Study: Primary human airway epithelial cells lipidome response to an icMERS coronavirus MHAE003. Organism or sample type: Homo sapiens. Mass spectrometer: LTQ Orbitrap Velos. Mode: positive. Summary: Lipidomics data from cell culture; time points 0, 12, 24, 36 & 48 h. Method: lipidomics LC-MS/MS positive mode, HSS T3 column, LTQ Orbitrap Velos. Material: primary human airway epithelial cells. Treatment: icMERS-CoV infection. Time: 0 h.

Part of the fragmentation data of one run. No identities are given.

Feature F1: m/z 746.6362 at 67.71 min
552.8434 -> 100, 605.7960 -> 24, 184.1681 -> 14, 728.9590 -> 7

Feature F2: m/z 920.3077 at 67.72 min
221.0841 -> 100, 225.0427 -> 96, 239.0947 -> 62, 149.0447 -> 60, 299.0615 -> 54, 281.0510 -> 29, 295.1026 -> 24, 167.0552 -> 21, 355.0699 -> 15, 369.1211 -> 9, 146.9818 -> 8, 227.0225 -> 5, 737.6390 -> 5, 313.1128 -> 5, 285.0099 -> 4, 209.0113 -> 4

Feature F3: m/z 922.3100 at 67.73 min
552.6069 -> 100, 225.0425 -> 21, 221.0840 -> 19, 149.0447 -> 17, 296.3308 -> 15, 239.0947 -> 12, 184.0731 -> 12, 299.0609 -> 9, 370.4047 -> 7, 167.0553 -> 5, 227.0378 -> 5, 281.0504 -> 5, 226.0438 -> 4, 534.5983 -> 4

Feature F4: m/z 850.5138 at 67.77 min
576.6583 -> 100, 833.1117 -> 30, 807.7737 -> 25, 791.8440 -> 25, 832.1208 -> 21, 790.9091 -> 17, 577.7372 -> 16, 834.1335 -> 16, 794.8918 -> 15, 816.0524 -> 14, 275.1414 -> 10, 551.3466 -> 10, 575.7271 -> 8, 805.0208 -> 8, 709.8777 -> 8, 594.7126 -> 7, 552.5623 -> 7, 819.9012 -> 7

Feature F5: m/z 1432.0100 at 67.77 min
853.7328 -> 100, 854.7770 -> 59, 1422.4384 -> 51, 852.8098 -> 38, 1399.5204 -> 32, 577.9138 -> 30, 1413.5702 -> 28, 579.7073 -> 28, 580.9302 -> 25, 895.0581 -> 20, 855.8115 -> 20, 1331.3040 -> 18, 1368.9946 -> 16, 1372.1960 -> 16, 1376.5635 -> 15, 1291.7202 -> 15, 1414.4806 -> 14, 715.6267 -> 13

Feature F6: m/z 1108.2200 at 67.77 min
554.6138 -> 100, 553.6100 -> 60, 555.6166 -> 60, 556.6199 -> 15, 552.6100 -> 11, 516.0706 -> 4, 826.0654 -> 4

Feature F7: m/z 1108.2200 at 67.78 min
554.8393 -> 100, 555.8309 -> 68, 553.8727 -> 64, 556.8291 -> 20, 552.9103 -> 19

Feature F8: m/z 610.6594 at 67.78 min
355.0693 -> 100, 285.0093 -> 36, 221.0839 -> 26, 591.6633 -> 25, 299.0613 -> 24, 297.3338 -> 23, 149.0448 -> 22, 353.3963 -> 22, 296.3302 -> 19, 356.0690 -> 14, 239.0951 -> 12, 281.0509 -> 11, 352.3920 -> 11, 301.3298 -> 11, 418.9965 -> 10, 400.9837 -> 10, 415.0367 -> 9, 300.3264 -> 8

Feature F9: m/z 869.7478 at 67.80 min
184.2017 -> 100, 852.0583 -> 57, 810.0077 -> 18, 684.8452 -> 15, 851.3724 -> 13, 811.0635 -> 11, 550.7878 -> 10, 710.8795 -> 7, 812.0486 -> 6, 740.0499 -> 5, 852.8770 -> 5, 549.7422 -> 5, 782.8116 -> 5, 626.7113 -> 4, 709.9812 -> 4

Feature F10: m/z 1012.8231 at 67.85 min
605.7568 -> 100, 408.4579 -> 63, 577.7261 -> 32, 436.4690 -> 26, 464.5206 -> 21, 549.6778 -> 16, 606.4488 -> 4

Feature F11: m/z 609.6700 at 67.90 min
609.6738 -> 100, 296.3306 -> 14, 352.3928 -> 10, 300.3253 -> 10, 590.6603 -> 9, 355.0701 -> 6, 301.3285 -> 5, 297.3353 -> 4, 591.6742 -> 3, 353.3947 -> 3, 356.3860 -> 2, 285.0107 -> 2, 221.0851 -> 2, 591.6017 -> 2, 563.5870 -> 2, 149.0455 -> 1, 299.0600 -> 1, 282.3148 -> 1

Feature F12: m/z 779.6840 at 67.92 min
744.8661 -> 100, 761.9653 -> 45, 723.9064 -> 44, 762.9626 -> 29, 761.0735 -> 16, 722.0045 -> 9, 744.2339 -> 7, 719.2372 -> 6, 743.4404 -> 6, 720.0747 -> 5, 732.9668 -> 4
